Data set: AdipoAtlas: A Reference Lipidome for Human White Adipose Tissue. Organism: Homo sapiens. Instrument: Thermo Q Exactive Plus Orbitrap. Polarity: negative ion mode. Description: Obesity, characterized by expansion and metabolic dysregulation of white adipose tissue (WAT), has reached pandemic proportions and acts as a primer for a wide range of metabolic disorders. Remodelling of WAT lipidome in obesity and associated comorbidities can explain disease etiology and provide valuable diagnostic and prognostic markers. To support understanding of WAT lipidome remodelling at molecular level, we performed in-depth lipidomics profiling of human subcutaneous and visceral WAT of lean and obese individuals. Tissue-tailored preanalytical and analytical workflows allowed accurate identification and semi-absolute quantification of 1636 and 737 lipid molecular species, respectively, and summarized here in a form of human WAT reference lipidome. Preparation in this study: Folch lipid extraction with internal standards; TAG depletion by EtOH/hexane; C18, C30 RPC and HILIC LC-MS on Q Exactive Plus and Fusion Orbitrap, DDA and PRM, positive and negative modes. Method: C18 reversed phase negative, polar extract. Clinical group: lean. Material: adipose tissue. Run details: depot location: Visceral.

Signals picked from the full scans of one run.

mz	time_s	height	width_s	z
244.790	1655	3.1e5	14	-
338.694	1655	1.2e5	17	-
548.853	1655	1.0e5	8	-
518.833	1655	9.6e4	8	-
322.887	1655	9.5e4	10	-
565.833	1655	7.5e4	7	-
396.863	1655	6.6e4	7	-
492.831	1655	5.2e4	8	-
697.796	1655	5.1e4	6	-
731.790	1655	5.1e4	5	-
666.812	1655	4.9e4	5	-
147.964	1655	4.5e4	12	-
712.718	1655	4.3e4	8	-
768.732	1655	1.2e5	8	-
548.816	1655	9.7e4	10	-
960.721	1655	7.1e4	7	-
966.677	1655	6.5e4	8	-
388.875	1655	5.1e4	11	-
146.923	1655	5.0e4	16	-
1028.647	1655	4.8e4	6	-
174.962	1655	4.8e4	10	-
520.832	1655	4.7e4	9	-
550.814	1655	4.4e4	11	-
695.792	1655	4.3e4	7	-
398.862	1655	4.1e4	7	-
348.940	1655	3.9e4	9	-
178.949	1656	5.7e5	7	1
762.775	1656	2.5e5	7	-
342.689	1656	2.1e5	12	-
678.774	1656	9.4e4	9	-
636.810	1656	7.3e4	7	-
177.952	1656	4.2e4	13	-
1022.691	1656	4.2e4	7	-
1096.634	1656	4.1e4	6	-
632.818	1656	8.1e5	8	-
564.830	1656	8.0e5	8	-
189.008	1656	4.1e5	4	1
296.702	1656	2.5e5	22	-
638.774	1656	2.2e5	8	-
294.704	1656	1.6e5	13	-
824.746	1656	1.5e5	6	-
438.865	1656	1.4e5	9	-
506.852	1656	1.1e5	9	-
323.885	1656	7.4e4	9	-
123.902	1656	6.3e4	26	-
182.946	1656	6.3e4	11	-
568.823	1656	5.9e4	7	-
452.845	1656	5.6e4	10	-
204.796	1656	5.6e4	11	-
648.791	1656	5.4e4	8	-
598.824	1656	4.8e4	6	-
644.730	1656	4.8e4	11	-
808.732	1656	4.6e4	7	-
240.795	1657	4.7e5	16	-
308.907	1657	3.6e5	9	-
610.787	1657	2.9e5	9	1
440.828	1657	2.8e5	10	-
694.788	1657	2.2e5	7	-
480.829	1657	1.8e5	12	-
672.757	1657	1.4e5	7	-
892.734	1657	1.4e5	7	1
320.886	1657	1.1e5	8	-
740.745	1657	1.1e5	9	-
680.772	1657	5.1e4	6	-
304.907	1657	4.8e4	4	-
314.900	1657	4.7e4	12	-
728.782	1657	4.5e4	5	-
594.813	1657	4.0e4	10	-
206.973	1657	7.4e5	3	-
298.699	1657	2.6e5	13	-
153.878	1657	2.6e5	13	-
155.877	1657	2.3e5	16	-
300.697	1657	1.2e5	11	-
344.687	1657	1.1e5	22	-
424.843	1657	4.9e4	9	-
763.779	1657	4.9e4	7	-
742.743	1657	4.5e4	9	-
870.703	1657	4.2e4	9	-
166.839	1658	5.4e5	20	-
570.786	1658	2.1e5	8	-
254.819	1658	1.3e5	17	-
130.966	1658	1.2e5	12	-
189.838	1658	9.6e4	7	-
898.690	1658	7.6e4	8	-
830.702	1658	5.9e4	7	-
157.875	1658	5.4e4	16	-
663.802	1658	5.4e4	8	-
413.845	1658	5.0e4	11	-
601.802	1658	4.7e4	4	-
318.852	1658	4.7e4	13	-
450.844	1658	4.1e4	8	-
310.871	1658	4.2e5	12	-
252.822	1658	3.4e5	18	-
542.799	1658	3.0e5	9	1
180.912	1658	2.0e5	35	-
174.952	1658	1.9e5	10	-
612.785	1658	1.3e5	10	-
187.839	1658	1.2e5	15	-
700.745	1658	9.7e4	6	-
486.785	1658	7.4e4	13	-
